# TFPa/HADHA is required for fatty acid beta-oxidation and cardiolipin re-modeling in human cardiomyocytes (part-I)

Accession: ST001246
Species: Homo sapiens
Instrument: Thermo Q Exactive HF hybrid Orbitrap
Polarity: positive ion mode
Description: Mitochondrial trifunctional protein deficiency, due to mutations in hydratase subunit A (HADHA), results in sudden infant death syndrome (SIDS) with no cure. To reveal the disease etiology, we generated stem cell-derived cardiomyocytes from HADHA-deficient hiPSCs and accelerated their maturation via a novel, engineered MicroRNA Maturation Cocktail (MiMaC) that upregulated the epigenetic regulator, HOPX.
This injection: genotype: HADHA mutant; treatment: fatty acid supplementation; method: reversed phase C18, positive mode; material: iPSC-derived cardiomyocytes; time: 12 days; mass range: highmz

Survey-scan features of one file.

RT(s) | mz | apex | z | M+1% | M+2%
313 | 1826.1511 | 1.7e5 | 1 | 111 | 68
313 | 1695.1319 | 9.9e4 | - | - | -
313 | 1470.0995 | 7.4e4 | - | - | -
314 | 1683.1744 | 6.7e5 | 1 | 99 | 54
314 | 1673.1416 | 4.9e5 | 1 | 120 | -
314 | 1643.1636 | 4.1e5 | - | - | -
314 | 1243.8020 | 2.8e5 | 1 | 84 | 34
314 | 1549.1937 | 1.9e5 | - | - | -
314 | 1668.1753 | 1.8e5 | 1 | 97 | -
314 | 1795.1798 | 1.6e5 | 1 | 96 | 57
314 | 1617.2245 | 1.3e5 | - | - | -
314 | 1447.1279 | 1.3e5 | - | - | -
314 | 1612.1922 | 1.3e5 | - | - | -
314 | 1680.2369 | 1.3e5 | - | - | -
314 | 1821.1972 | 1.3e5 | 1 | 116 | -
314 | 1451.1772 | 2.8e5 | 1 | 41 | -
315 | 1725.1929 | 3.0e5 | - | - | -
315 | 1635.0717 | 2.9e5 | 1 | 101 | 57
315 | 1477.1011 | 6.9e5 | 1 | 95 | -
315 | 1550.1248 | 6.3e5 | - | - | -
315 | 1442.0962 | 6.3e5 | 1 | 70 | 42
315 | 1585.1354 | 6.0e5 | - | - | -
315 | 1562.0739 | 3.8e5 | - | - | -
315 | 1398.0275 | 3.6e5 | 1 | 110 | -
315 | 1440.0381 | 3.6e5 | 1 | 72 | -
315 | 1985.3342 | 3.5e5 | 1 | 139 | 80
315 | 1513.0641 | 1.7e5 | - | - | -
317 | 1505.1103 | 4.2e5 | - | - | -
317 | 1556.0935 | 3.4e5 | 1 | 131 | -
317 | 1498.0573 | 2.5e5 | - | - | -
319 | 1891.8773 | 4.9e5 | - | - | -
319 | 1532.1731 | 4.0e5 | - | - | -
319 | 1897.3959 | 2.7e5 | - | - | -
320 | 1896.8966 | 4.9e5 | - | - | -
320 | 1904.3902 | 3.9e5 | 1 | 86 | -
320 | 1632.1187 | 3.8e5 | 1 | 110 | -
321 | 1922.9231 | 5.4e5 | - | - | -
322 | 1434.0848 | 6.7e5 | 1 | 114 | -
323 | 1517.2016 | 6.4e5 | - | - | -
324 | 1916.9443 | 6.7e5 | - | - | -
324 | 1940.9470 | 6.7e5 | - | - | -
324 | 1436.0748 | 5.9e5 | - | - | -
325 | 1919.9261 | 6.8e5 | - | - | -
326 | 1515.0680 | 6.1e5 | - | - | -
326 | 1923.4262 | 4.1e5 | - | - | -
326 | 1936.9315 | 3.7e5 | 2 | 124 | -
327 | 1980.9441 | 6.5e5 | 2 | 156 | -
327 | 1651.1631 | 6.0e5 | 1 | 88 | -
327 | 1566.1071 | 5.9e5 | - | - | -
327 | 1592.1380 | 5.5e5 | 1 | 94 | -
327 | 1949.9268 | 5.3e5 | - | - | -
327 | 1951.9399 | 4.0e5 | - | - | -
327 | 1985.4271 | 5.9e5 | - | - | -
327 | 1493.0787 | 5.9e5 | - | - | -
327 | 1980.4362 | 5.8e5 | 1 | 174 | -
327 | 1597.5066 | 5.7e5 | - | - | -
327 | 1948.4306 | 3.4e5 | 1 | 97 | -
327 | 1954.4352 | 3.0e5 | 2 | 192 | -
328 | 1993.9334 | 4.3e5 | 1 | 140 | -
329 | 1962.4332 | 4.9e5 | - | - | -
329 | 1962.9282 | 4.0e5 | - | - | -
329 | 1972.4316 | 6.0e5 | 1 | 63 | -
329 | 1976.4499 | 4.8e5 | - | - | -
329 | 1611.2082 | 4.5e5 | - | - | -
329 | 1573.6463 | 4.3e5 | - | - | -
329 | 1985.9247 | 3.3e5 | - | - | -
329 | 1677.1850 | 1.9e5 | - | - | -
330 | 1607.1189 | 6.4e5 | - | - | -
330 | 1489.0833 | 4.9e5 | 1 | 105 | -
330 | 1653.1786 | 4.9e5 | - | - | -
330 | 1973.9232 | 4.3e5 | 1 | 108 | -
330 | 1614.1647 | 4.2e5 | - | - | -
330 | 1951.4153 | 2.1e5 | - | - | -
330 | 1967.4199 | 1.8e5 | - | - | -
330 | 1346.0866 | 1.2e5 | - | - | -
330 | 1482.0656 | 6.4e5 | 1 | 103 | -
330 | 1493.2023 | 5.4e5 | - | - | -
330 | 1634.1375 | 4.6e5 | - | - | -
330 | 1963.4286 | 3.6e5 | - | - | -
330 | 1636.1376 | 3.0e5 | - | - | -
330 | 1442.0519 | 2.8e5 | - | - | -
331 | 1953.9093 | 2.4e5 | - | - | -
331 | 1947.4187 | 2.3e5 | - | - | -
332 | 1500.0809 | 6.2e5 | 1 | 73 | -
332 | 1476.0772 | 5.3e5 | 1 | 88 | -
332 | 1454.1013 | 2.2e5 | - | - | -
332 | 1938.8930 | 1.8e5 | - | - | -
332 | 1613.1419 | 1.8e5 | - | - | -
332 | 1491.0691 | 1.6e5 | - | - | -
332 | 1953.4196 | 1.6e5 | - | - | -
332 | 1969.4181 | 1.6e5 | - | - | -
332 | 1933.9110 | 1.5e5 | - | - | -
332 | 1935.4139 | 1.5e5 | - | - | -
332 | 1935.9143 | 1.2e5 | - | - | -
332 | 1927.3906 | 1.2e5 | - | - | -
333 | 1937.4093 | 2.7e5 | 1 | 77 | -
333 | 1619.1407 | 2.3e5 | - | - | -
333 | 1675.2393 | 2.2e5 | 1 | 29 | -
333 | 1924.3990 | 2.0e5 | - | - | -
333 | 1632.1260 | 2.0e5 | - | - | -
333 | 1926.9057 | 1.9e5 | - | - | -
333 | 1410.0504 | 1.8e5 | 1 | 75 | -
333 | 1950.9146 | 1.8e5 | - | - | -
333 | 1923.9096 | 1.8e5 | 1 | 113 | -
333 | 1617.1210 | 7.5e4 | - | - | -
334 | 1279.8252 | 6.3e5 | 1 | 81 | -
334 | 1452.0919 | 5.4e5 | - | - | -
334 | 1611.2204 | 2.8e5 | - | - | -
334 | 1393.0268 | 2.4e5 | - | - | -
334 | 1928.9019 | 1.7e5 | - | - | -
334 | 1910.3924 | 1.5e5 | - | - | -
334 | 1917.4007 | 1.4e5 | - | - | -
334 | 1920.4038 | 1.3e5 | - | - | -
334 | 1903.3953 | 1.3e5 | - | - | -
334 | 1587.2207 | 4.8e5 | - | - | -
334 | 1899.8893 | 1.5e5 | - | - | -
335 | 1500.1216 | 4.0e5 | - | - | -
335 | 1916.8742 | 1.7e5 | - | - | -
335 | 1901.3764 | 1.6e5 | - | - | -
335 | 1926.3964 | 1.4e5 | - | - | -
335 | 1633.1268 | 1.2e5 | - | - | -
335 | 1893.8613 | 1.2e5 | 2 | 188 | -
335 | 1472.0962 | 4.4e5 | 1 | 38 | 38
335 | 1331.8168 | 4.1e5 | 1 | 63 | -
335 | 1633.2330 | 3.9e5 | 1 | 64 | -
335 | 1891.8618 | 2.1e5 | - | - | -
335 | 1884.8712 | 1.7e5 | - | - | -
335 | 1913.8742 | 1.6e5 | - | - | -
335 | 1915.3852 | 1.5e5 | 1 | 114 | -
335 | 1951.8905 | 1.4e5 | 1 | 80 | -
336 | 1942.3652 | 4.6e5 | 1 | 86 | 85
336 | 1917.8638 | 3.3e5 | - | - | -
336 | 1592.1544 | 2.7e5 | - | - | -
336 | 1905.3669 | 1.8e5 | 2 | 163 | -
336 | 1882.3628 | 1.8e5 | - | - | -
336 | 1940.3825 | 1.8e5 | 2 | 148 | -
336 | 1935.3640 | 1.6e5 | - | - | -
336 | 1954.8816 | 1.3e5 | 2 | 185 | -
337 | 1630.1786 | 5.9e5 | 1 | 81 | -
337 | 1493.0500 | 5.2e5 | - | - | -
337 | 1921.8802 | 5.1e5 | 1 | 61 | 44
337 | 1945.3790 | 4.5e5 | - | - | -
337 | 1443.0421 | 4.4e5 | - | - | -
337 | 1945.8842 | 4.2e5 | - | - | -
337 | 1942.8676 | 2.9e5 | 2 | 135 | -
337 | 1927.8707 | 1.9e5 | 2 | 126 | -
337 | 1419.0398 | 1.8e5 | - | - | -
337 | 1957.3821 | 1.4e5 | - | - | -
337 | 1594.1483 | 1.1e5 | - | - | -
337 | 1536.3947 | 5.9e5 | 1 | 103 | 53
337 | 1567.1734 | 5.4e5 | - | - | -
337 | 1536.4587 | 3.4e5 | 1 | 95 | -
337 | 1911.3598 | 2.2e5 | - | - | -
337 | 1575.0472 | 1.9e5 | - | - | -
338 | 1524.1076 | 3.2e5 | - | - | -
338 | 1929.8639 | 2.2e5 | 2 | 126 | -
338 | 1939.8579 | 1.8e5 | - | - | -
338 | 1938.3708 | 7.2e4 | - | - | -
338 | 1883.8586 | 2.0e5 | 2 | 115 | -
338 | 1535.5982 | 1.8e5 | 1 | 109 | -
339 | 1512.3231 | 6.4e5 | 1 | 87 | 41
339 | 1907.3691 | 5.7e5 | 2 | 139 | -
339 | 1918.8669 | 4.9e5 | 2 | 161 | -
339 | 1896.3698 | 4.6e5 | 1 | 96 | -
339 | 1551.1231 | 4.5e5 | - | - | -
339 | 1895.8680 | 4.2e5 | 1 | 93 | 63
339 | 1944.8784 | 3.8e5 | - | - | -
339 | 1632.1934 | 3.1e5 | 1 | 66 | -
339 | 1934.3754 | 2.8e5 | - | - | -
339 | 1513.3915 | 2.7e5 | - | - | -
339 | 1569.1596 | 2.7e5 | - | - | -
339 | 1576.1335 | 2.6e5 | - | - | -
339 | 1946.3792 | 2.6e5 | - | - | -
339 | 1911.8696 | 2.5e5 | - | - | -
339 | 1955.8684 | 2.0e5 | - | - | -
339 | 1957.8792 | 1.9e5 | - | - | -
339 | 1899.3672 | 1.7e5 | - | - | -
339 | 1629.9577 | 1.6e5 | - | - | -
339 | 1614.1566 | 1.0e5 | - | - | -
339 | 1357.8349 | 4.7e5 | 1 | 77 | 28
339 | 1934.8721 | 2.9e5 | - | - | -
339 | 1656.1911 | 2.2e5 | 1 | 130 | -
340 | 1636.1405 | 1.6e5 | 1 | 113 | -
340 | 1661.1531 | 4.1e5 | 1 | 103 | 52
340 | 1469.1667 | 1.9e5 | - | - | -
340 | 1628.9583 | 1.4e5 | - | - | -
340 | 1771.7328 | 1.3e5 | - | - | -
341 | 1602.1485 | 2.8e5 | 1 | 93 | -
341 | 1332.8204 | 1.3e5 | - | - | -
341 | 1981.3610 | 5.2e5 | 1 | 129 | 87
341 | 1439.1396 | 2.6e5 | - | - | -
341 | 1631.2125 | 2.2e5 | - | - | -
341 | 1454.1479 | 1.3e5 | - | - | -
341 | 1675.2397 | 1.1e5 | - | - | -
341 | 1619.2431 | 1.0e5 | - | - | -
342 | 1632.2283 | 5.7e5 | 1 | 82 | -
342 | 1259.7970 | 4.8e5 | 1 | 70 | 28
342 | 1570.1994 | 4.3e5 | - | - | -
342 | 1648.2217 | 3.5e5 | 1 | 98 | -
342 | 1592.2160 | 3.2e5 | - | - | -
